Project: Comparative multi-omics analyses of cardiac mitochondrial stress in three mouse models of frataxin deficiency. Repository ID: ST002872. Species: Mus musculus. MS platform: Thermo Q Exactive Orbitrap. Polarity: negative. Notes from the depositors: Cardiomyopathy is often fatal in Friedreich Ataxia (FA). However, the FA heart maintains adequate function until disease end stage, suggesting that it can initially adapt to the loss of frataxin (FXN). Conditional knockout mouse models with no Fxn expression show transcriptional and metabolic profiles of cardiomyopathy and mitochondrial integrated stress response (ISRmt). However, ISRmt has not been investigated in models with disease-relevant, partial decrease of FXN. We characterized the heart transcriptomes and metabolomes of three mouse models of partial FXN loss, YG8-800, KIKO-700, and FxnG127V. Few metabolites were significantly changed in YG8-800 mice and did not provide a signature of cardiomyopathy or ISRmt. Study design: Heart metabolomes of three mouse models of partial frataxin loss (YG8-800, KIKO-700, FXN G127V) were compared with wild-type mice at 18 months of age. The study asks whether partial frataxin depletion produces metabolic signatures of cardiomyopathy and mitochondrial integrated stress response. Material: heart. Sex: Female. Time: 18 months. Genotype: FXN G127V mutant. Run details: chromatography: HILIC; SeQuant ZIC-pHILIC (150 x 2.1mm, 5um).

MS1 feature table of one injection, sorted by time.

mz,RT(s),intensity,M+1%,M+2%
290.055,469,4.4e4,-,-
209.067,469,3.6e4,-,-
388.036,469,3.5e4,-,-
236.992,469,2.1e4,-,-
372.058,469,2.0e4,-,-
188.035,469,2.0e4,-,-
356.964,469,1.9e4,-,-
153.056,469,1.4e4,-,-
219.007,470,3.1e4,-,-
343.037,470,1.9e4,-,-
256.020,470,1.8e4,-,-
145.041,470,1.4e4,-,-
223.020,472,7.7e4,-,-
132.038,472,1.9e4,-,-
237.008,472,1.7e4,-,-
119.039,472,1.7e4,-,-
185.057,472,1.5e4,-,-
138.028,472,1.5e4,-,-
538.997,472,1.4e4,-,-
202.029,473,3.2e4,-,-
119.025,473,1.6e4,-,-
338.999,473,1.6e4,-,-
417.322,473,1.3e4,-,-
130.060,473,1.3e4,-,-
136.892,474,3.0e4,-,-
200.020,474,2.3e4,-,-
149.036,474,1.8e4,-,-
191.046,474,1.7e4,-,-
269.212,474,1.4e4,-,-
138.003,474,1.3e4,-,-
125.900,476,2.3e4,-,-
145.062,476,1.8e4,-,-
128.018,476,1.7e4,-,-
94.981,476,1.6e4,-,-
89.002,477,1.1e5,-,-
146.012,477,1.9e4,-,-
139.034,478,2.6e4,-,-
395.042,478,2.2e4,-,-
171.015,479,9.4e4,-,-
435.013,479,2.7e4,-,-
419.035,479,2.5e4,-,-
110.044,479,1.8e4,-,-
89.045,481,1.2e5,-,-
263.111,481,7.3e4,-,-
313.039,481,6.4e4,-,-
373.060,481,3.0e4,-,-
203.090,481,2.4e4,-,-
174.002,482,6.3e4,-,-
217.012,482,4.0e4,-,-
116.043,482,2.0e4,-,-
471.027,482,1.4e4,-,-
217.083,482,1.2e4,-,-
296.073,484,5.8e4,-,-
239.067,484,5.4e4,-,-
263.041,484,5.2e4,-,-
293.034,484,4.5e4,-,-
203.014,484,3.9e4,-,-
280.067,484,3.8e4,-,-
300.112,484,3.6e4,-,-
148.980,484,3.3e4,-,-
293.122,484,2.7e4,-,-
241.063,484,1.3e4,-,-
117.039,486,4.7e4,-,-
232.037,486,3.7e4,-,-
126.998,487,7.8e4,-,-
233.078,487,6.7e4,-,-
121.944,487,4.4e4,-,-
86.025,487,3.2e4,-,-
206.992,487,1.5e4,-,-
250.145,487,1.2e4,-,-
119.947,488,1.0e5,-,-
128.072,488,8.0e4,-,-
359.027,488,7.7e4,11,-
189.046,488,7.4e4,-,-
202.041,488,6.1e4,-,-
389.038,488,6.0e4,-,-
281.051,488,5.9e4,-,-
89.229,488,5.8e4,-,-
143.046,488,5.7e4,-,-
278.027,488,4.5e4,-,-
313.052,488,3.3e4,-,-
487.006,488,1.3e4,-,-
146.983,489,9.1e4,-,-
146.082,489,9.0e4,-,-
343.049,491,5.4e4,-,-
180.059,491,3.6e4,-,-
411.019,491,3.3e4,-,-
255.108,491,2.8e4,-,-
115.021,492,1.0e5,-,-
186.992,492,5.4e4,-,-
269.054,492,5.2e4,-,-
222.969,492,3.0e4,-,-
329.017,493,8.2e4,-,-
172.031,493,4.7e4,-,-
262.048,493,4.4e4,-,-
189.030,493,3.7e4,-,-
186.041,493,2.1e4,-,-
134.895,494,1.1e5,-,-
141.019,494,5.6e4,-,-
228.009,494,4.9e4,-,-
